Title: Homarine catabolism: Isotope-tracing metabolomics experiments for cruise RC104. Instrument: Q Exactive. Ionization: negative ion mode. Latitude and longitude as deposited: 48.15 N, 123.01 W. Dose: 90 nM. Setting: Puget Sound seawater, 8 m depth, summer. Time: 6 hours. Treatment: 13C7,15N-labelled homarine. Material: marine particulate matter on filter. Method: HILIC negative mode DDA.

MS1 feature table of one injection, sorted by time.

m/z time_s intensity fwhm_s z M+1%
253.9216 942 1.9e4 86 - -
203.0930 942 1.4e4 48 - -
222.9291 942 1.2e4 8 - -
131.0351 943 9.9e4 23 - -
96.9761 943 3.5e4 159 - -
115.0290 943 1.8e4 8 - -
173.9768 943 1.2e4 22 - -
79.0288 944 1.4e4 9 - -
225.0887 946 1.6e4 10 - -
107.0367 946 1.6e4 43 - -
125.0708 946 1.4e4 7 - -
141.0003 947 5.7e4 40 - -
108.0384 947 2.0e4 58 - -
199.1696 947 1.5e4 25 - -
208.9492 947 1.3e4 20 - -
99.9245 948 3.9e4 97 - -
179.0566 948 1.5e4 45 - -
61.1151 949 7.1e4 8 - -
211.2794 949 4.0e4 5 - -
116.0340 951 1.6e4 42 - -
126.0298 951 1.5e4 10 - -
214.9292 952 2.0e4 37 - -
254.9184 952 2.0e4 40 - -
76.0027 952 1.7e4 32 - -
158.0714 952 1.6e4 23 - -
274.9155 953 1.4e4 66 - -
216.9089 955 1.0e5 8 - -
176.9317 955 8.2e4 97 - -
158.9336 955 6.3e4 7 - -
76.9687 955 5.6e4 349 - -
95.9509 955 2.0e4 23 - -
178.0613 955 1.9e4 49 - -
154.0611 955 1.7e4 15 - -
205.0727 955 1.7e4 43 - -
242.9041 955 1.7e4 50 - -
134.8935 955 1.6e4 35 - -
184.0065 956 1.4e4 23 - -
61.0255 957 1.7e4 30 - -
125.8991 957 1.5e4 27 - -
117.0908 957 1.4e4 32 - -
61.0166 958 4.8e4 6 - -
174.0776 958 1.4e4 31 - -
93.0445 958 1.4e4 9 - -
121.0589 958 1.3e4 39 - -
234.9226 960 4.2e4 79 - -
212.1329 960 2.3e4 30 - -
131.0351 961 8.1e4 7 - -
133.0589 961 2.2e4 32 - -
135.0300 961 1.6e4 19 - -
230.9668 961 1.6e4 10 - -
276.8799 961 1.4e4 29 - -
92.9661 961 1.4e4 19 - -
61.1149 962 1.0e5 17 - -
196.9275 962 2.9e4 57 - -
96.9105 962 2.8e4 8 - -
94.0033 962 2.6e4 14 - -
118.0034 962 1.9e4 9 - -
164.9385 962 1.6e4 11 - -
84.0271 962 1.6e4 42 - -
141.0658 962 1.3e4 58 - -
211.7863 965 1.3e4 30 - -
129.0545 966 1.6e4 29 - -
131.0350 967 6.6e4 8 - -
61.0008 971 1.1e5 12 - -
187.0617 971 3.8e4 7 - -
172.0619 971 3.3e4 33 - -
147.0301 971 1.7e4 41 - -
210.0777 971 1.5e4 36 - -
158.0462 971 1.4e4 58 - -
117.0908 971 1.3e4 26 - -
66.0084 973 4.9e4 17 - -
96.0554 973 3.6e4 5 - -
140.0454 973 3.1e4 12 - -
173.0824 973 2.8e4 9 - -
69.0081 973 1.9e4 30 - -
200.0933 973 1.7e4 36 - -
183.0668 973 1.6e4 55 - -
225.0885 973 1.3e4 9 - -
99.0551 973 1.2e4 12 - -
84.0442 974 1.4e4 17 - -
208.9406 974 1.2e4 27 - -
293.9143 974 1.2e4 49 - -
79.0288 974 1.2e4 16 - -
211.2794 976 3.4e4 10 - -
61.0166 978 4.5e4 19 - -
143.9145 978 4.1e4 107 - -
184.0620 978 2.2e4 35 - -
193.0724 978 1.7e4 26 - -
157.0108 978 1.5e4 18 - -
178.9291 978 1.2e4 22 - -
211.9119 979 1.8e4 8 - -
179.0566 979 1.5e4 35 - -
61.0254 981 1.8e4 30 - -
284.2674 981 1.3e4 17 - -
96.0441 981 1.2e4 28 - -
109.0758 982 2.2e4 37 - -
228.0695 982 1.9e4 75 - -
151.0502 982 1.8e4 69 - -
188.0569 982 1.7e4 10 - -
193.9723 982 1.6e4 113 - -
114.9328 982 1.2e4 14 - -
135.0300 983 1.7e4 19 - -
206.1623 983 1.5e4 41 - -
61.0022 983 1.2e4 28 - -
212.0171 984 3.5e4 22 - -
94.0033 984 2.9e4 15 - -
117.0194 984 1.8e4 59 - -
205.0726 984 1.6e4 30 - -
122.9663 984 1.5e4 29 - -
142.0399 984 1.5e4 25 - -
176.0457 984 1.3e4 12 - -
126.0297 984 1.3e4 31 - -
212.1326 986 2.7e4 17 - -
174.0663 986 2.2e4 27 - -
293.1758 986 1.7e4 12 - -
117.9274 986 1.6e4 42 - -
158.0462 986 1.4e4 17 - -
146.0542 986 1.2e4 30 - -
133.0395 987 3.9e4 9 - -
89.0132 987 2.8e4 16 - -
228.0883 987 1.7e4 45 - -
185.0825 987 1.6e4 77 - -
225.0886 988 1.3e4 14 - -
61.0165 989 3.4e4 13 - -
174.9401 989 2.7e4 25 - -
292.9135 989 2.3e4 18 - -
131.0351 991 9.1e4 18 - -
152.0455 991 4.0e4 6 - -
131.0814 991 3.4e4 19 - -
146.0349 991 3.1e4 13 - -
127.0501 991 2.5e4 45 - -
107.0366 991 1.7e4 25 - -
115.0289 991 1.5e4 36 - -
200.0569 991 1.4e4 12 - -
141.0294 991 1.2e4 44 - -
104.0241 992 2.5e4 13 - -
134.9595 992 2.3e4 9 - -
191.0931 992 1.4e4 55 - -
61.0054 992 1.3e4 8 - -
61.0169 993 4.2e4 21 - -
61.0007 995 1.1e5 15 - -
61.0361 995 3.1e4 16 - -
61.1150 996 7.5e4 24 - -
211.2790 997 4.5e4 18 - -
61.0165 997 3.7e4 18 - -
284.2674 997 1.5e4 42 - -
93.0000 997 1.3e4 7 - -
82.0478 997 1.3e4 30 - -
212.1327 1000 2.7e4 9 - -
125.8990 1000 1.3e4 65 - -
121.0282 1001 2.9e4 32 - -
258.9438 1001 1.9e4 5 - -
230.1042 1001 1.5e4 35 - -
212.0255 1002 1.7e4 55 - -
242.9040 1002 1.7e4 46 - -
63.9912 1002 1.3e4 27 - -
79.0288 1003 1.3e4 15 - -
61.0360 1005 4.0e4 6 - -
190.9178 1005 1.7e4 67 - -
160.0506 1007 3.8e4 11 - -
135.0301 1007 2.1e4 11 - -
188.0569 1007 1.8e4 19 - -
149.0539 1007 1.6e4 10 - -
205.0727 1007 1.4e4 6 - -
131.0351 1008 8.3e4 14 - -
198.0780 1008 2.9e4 10 - -
112.0391 1008 2.1e4 27 - -
201.0773 1008 1.8e4 12 - -
204.0882 1008 1.6e4 9 - -
117.0194 1008 1.6e4 10 - -
206.1623 1008 1.4e4 33 - -
254.9221 1008 1.4e4 61 - -
135.0188 1008 1.3e4 11 - -
228.0883 1008 1.2e4 6 - -
61.0170 1010 4.9e4 14 - -
160.9484 1010 1.3e4 18 - -
76.9867 1011 2.3e4 16 - -
203.0930 1011 1.6e4 10 - -
179.0566 1011 1.5e4 7 - -
158.0714 1011 1.3e4 14 - -
176.0457 1011 1.2e4 18 - -
253.9217 1015 1.4e4 14 - -
84.0442 1015 1.3e4 25 - -
61.0361 1016 2.8e4 11 - -
132.8667 1016 1.5e4 6 - -
63.9912 1016 1.2e4 9 - -
61.1150 1017 6.7e4 18 - -
95.9788 1017 4.9e4 122 - -
212.8743 1017 4.4e4 30 - -
211.2791 1017 3.8e4 14 - -
212.1321 1019 3.2e4 11 - -
61.0140 1020 1.7e4 13 - -
153.9833 1020 1.6e4 19 - -
216.8960 1020 1.6e4 11 - -
136.9783 1021 1.2e4 36 - -
256.2360 1022 2.0e4 136 - -
138.9360 1022 1.6e4 9 - -
61.0047 1022 1.2e4 13 - -
61.0168 1025 6.0e4 8 - -
94.0033 1025 2.2e4 27 - -
171.1382 1025 1.6e4 34 - -
210.0778 1025 1.3e4 21 - -
131.0351 1026 8.5e4 9 - -
90.0084 1026 6.0e4 11 - -
205.0727 1026 1.4e4 14 - -
96.9960 1026 1.2e4 28 - -
61.0166 1029 6.5e4 6 - -
199.1696 1029 1.6e4 32 - -
151.0615 1029 1.4e4 23 - -
141.0294 1030 1.3e4 10 - -
61.1150 1031 8.4e4 6 - -
141.0003 1031 6.8e4 64 - -
61.0198 1031 1.3e4 18 - -
194.9298 1033 5.2e4 14 - -
121.0282 1033 2.8e4 20 - -
129.0293 1033 1.8e4 14 - -
61.0255 1033 1.7e4 51 - -
322.9182 1033 1.3e4 20 - -
270.0655 1034 1.8e4 52 - -
61.0362 1036 2.8e4 15 - -
138.9364 1036 2.3e4 20 - -
212.0193 1036 1.5e4 8 - -
164.9384 1036 1.4e4 69 - -
69.0081 1038 3.7e4 11 - -
76.0027 1038 1.9e4 12 - -
284.2675 1038 1.3e4 17 - -
115.0137 1038 1.2e4 18 - -
220.9440 1039 1.3e4 10 - -
61.0166 1040 7.2e4 9 - -
66.0084 1041 5.9e4 22 - -
127.0502 1041 4.3e4 7 - -
188.0570 1041 2.0e4 5 - -
203.0930 1041 1.6e4 21 - -
176.0820 1041 1.2e4 23 - -
121.0282 1043 2.8e4 16 - -
61.0018 1043 1.8e4 46 - -
248.9649 1043 1.4e4 17 - -
154.9801 1044 1.7e4 11 - -
200.9530 1044 1.4e4 13 - -
125.8991 1044 1.3e4 6 - -
134.9718 1046 2.6e4 50 - -
196.9276 1046 1.2e4 21 - -
61.0008 1047 8.0e4 9 - -
141.0003 1047 6.5e4 27 - -
194.9297 1047 3.6e4 7 - -
112.9360 1048 1.4e4 21 - -
211.2789 1049 4.0e4 14 - -
107.0367 1049 1.9e4 53 - -
61.1150 1051 6.9e4 12 - -
155.9993 1052 2.3e4 12 - -
204.0881 1052 1.7e4 31 - -
118.0033 1053 1.5e4 23 - -
194.9298 1054 3.9e4 35 - -
212.0168 1054 3.3e4 22 - -
212.2363 1054 2.0e4 23 - -
211.0664 1054 1.8e4 19 - -
96.9960 1054 1.5e4 13 - -
61.0042 1054 1.4e4 42 - -
121.0282 1056 2.7e4 16 - -
211.9114 1056 2.2e4 27 - -
147.0553 1056 1.3e4 37 - -
127.0137 1056 1.2e4 9 - -
61.0167 1057 7.8e4 9 - -
293.1757 1057 1.5e4 39 - -
235.1208 1058 1.3e4 59 - -
215.0092 1061 5.8e4 472 - -
205.0725 1061 1.7e4 21 - -
162.0299 1061 1.6e4 24 - -
138.9362 1061 1.3e4 10 - -
135.9815 1062 2.0e4 57 - -
157.0108 1062 1.6e4 26 - -
215.0672 1062 1.3e4 11 - -
117.0445 1064 1.7e4 58 - -
149.0345 1064 1.5e4 9 - -
139.0613 1064 1.3e4 17 - -
119.0351 1064 1.3e4 10 - -
222.9294 1065 1.7e4 52 - -
126.0297 1065 1.7e4 36 - -
210.9734 1065 1.3e4 62 - -
61.0008 1067 1.1e5 5 - -
212.1327 1067 3.1e4 15 - -
116.9583 1067 1.7e4 50 - -
137.0538 1067 1.6e4 44 - -
250.9537 1067 1.2e4 18 - -
61.0167 1069 5.5e4 15 - -
280.9053 1069 1.6e4 54 - -
264.9427 1069 1.5e4 8 - -
292.9133 1069 1.3e4 14 - -
138.9362 1070 1.7e4 13 - -
121.0282 1071 2.8e4 8 - -
215.0821 1071 1.8e4 48 - -
200.9530 1071 1.2e4 21 - -
134.9845 1073 1.7e4 46 - -
157.0105 1073 1.6e4 14 - -
94.0397 1074 1.7e4 14 - -
340.9161 1074 1.6e4 17 - -
211.2788 1075 4.2e4 19 - -
94.0033 1075 3.6e4 39 - -
126.0297 1075 1.8e4 16 - -
149.0539 1075 1.8e4 17 - -
123.0301 1075 1.8e4 23 - -
85.0394 1075 1.7e4 26 - -
84.0441 1075 1.4e4 54 - -
248.9650 1076 1.6e4 16 - -
322.9181 1076 1.5e4 9 - -
61.0008 1078 1.1e5 6 - -
212.1232 1078 1.2e4 18 - -
61.1150 1079 7.9e4 13 - -
211.2792 1079 4.4e4 4 - -
110.0428 1082 3.7e4 49 - -
210.0777 1082 2.1e4 18 - -
97.0030 1082 1.5e4 33 - -
143.0352 1082 1.5e4 12 - -
168.0405 1082 1.4e4 13 - -
121.0277 1083 2.1e4 14 - -
96.9960 1083 1.3e4 13 - -
169.0509 1084 1.4e4 12 - -
288.9578 1084 1.2e4 16 - -
141.0658 1085 1.6e4 29 - -
155.0451 1085 1.4e4 5 - -
119.0238 1087 5.2e4 21 - -
257.9471 1087 2.0e4 27 - -
165.0183 1087 1.5e4 43 - -
135.0301 1089 3.8e4 26 - -
146.0542 1089 2.4e4 32 - -
200.0570 1089 2.3e4 13 - -
158.0350 1089 1.7e4 40 - -
137.0538 1089 1.6e4 18 - -
96.0439 1089 1.5e4 12 - -
61.0169 1091 9.4e4 9 - -
186.0776 1091 7.4e4 20 - -
90.0084 1091 7.0e4 20 - -
212.0182 1091 6.2e4 34 - -
161.0459 1091 5.6e4 14 - -
146.0713 1091 5.2e4 20 - -
133.0395 1091 5.2e4 19 - -
172.0619 1091 5.1e4 12 - -
187.0617 1091 5.1e4 14 - -
138.0298 1091 5.0e4 12 - -
212.1324 1091 4.7e4 13 - -
69.0081 1091 4.6e4 9 - -
190.0726 1091 4.3e4 7 - -
216.0883 1091 4.0e4 13 - -
117.0194 1091 3.8e4 10 - -
164.0819 1091 3.5e4 13 - -
108.0384 1091 3.3e4 10 - -
201.0774 1091 3.2e4 19 - -
107.0367 1091 2.8e4 26 - -
184.0620 1091 2.8e4 14 - -
205.0726 1091 2.7e4 28 - -
159.0303 1091 2.6e4 10 - -
147.0301 1091 2.6e4 30 - -
230.1042 1091 2.5e4 20 - -
185.0825 1091 2.3e4 36 - -
151.0615 1091 2.3e4 30 - -
108.0320 1091 2.2e4 10 - -
135.0188 1091 2.1e4 25 - -
174.0775 1091 2.0e4 21 - -
190.0613 1091 2.0e4 24 - -
122.0236 1091 1.8e4 8 - -
176.0568 1091 1.7e4 14 - -
123.7139 1091 1.6e4 42 - -
121.0031 1091 1.3e4 19 - -
141.0003 1092 1.1e5 42 - -
171.0667 1092 1.1e5 14 - -
61.0164 1092 6.8e4 17 - -
212.1308 1092 6.1e4 25 - -
283.6360 1092 5.6e4 37 - -
173.0824 1092 4.7e4 14 - -
139.0502 1092 4.3e4 33 - -
212.0264 1092 3.2e4 7 - -
283.6310 1092 3.2e4 37 - -
121.0283 1092 3.2e4 11 - -
61.0256 1092 2.8e4 12 - -
199.1695 1092 2.8e4 37 - -
203.0930 1092 2.3e4 16 - -
211.9116 1092 2.2e4 11 - -
162.0299 1092 2.2e4 10 - -
225.0887 1092 2.2e4 13 - -
121.0588 1092 2.1e4 20 - -
184.0065 1092 1.9e4 32 - -
255.0998 1092 1.2e4 8 - -
156.0404 1092 1.2e4 9 - -
212.8741 1093 6.3e4 24 - -
61.0360 1093 5.8e4 28 - -
89.0132 1093 3.8e4 24 - -
61.9979 1093 3.8e4 12 - -
207.0883 1093 1.5e4 23 - -
71.0125 1093 1.3e4 13 - -
123.6896 1093 1.2e4 22 - -
211.2788 1094 6.6e4 23 - -
133.0589 1094 3.6e4 15 - -
156.0557 1094 2.5e4 35 - -
142.0400 1094 2.3e4 25 - -
174.9402 1094 2.3e4 23 - -
149.0345 1094 2.3e4 35 - -
146.0964 1094 2.1e4 33 - -
196.0622 1094 1.6e4 37 - -
157.0067 1094 1.5e4 7 - -
98.9546 1095 1.1e5 5 - -
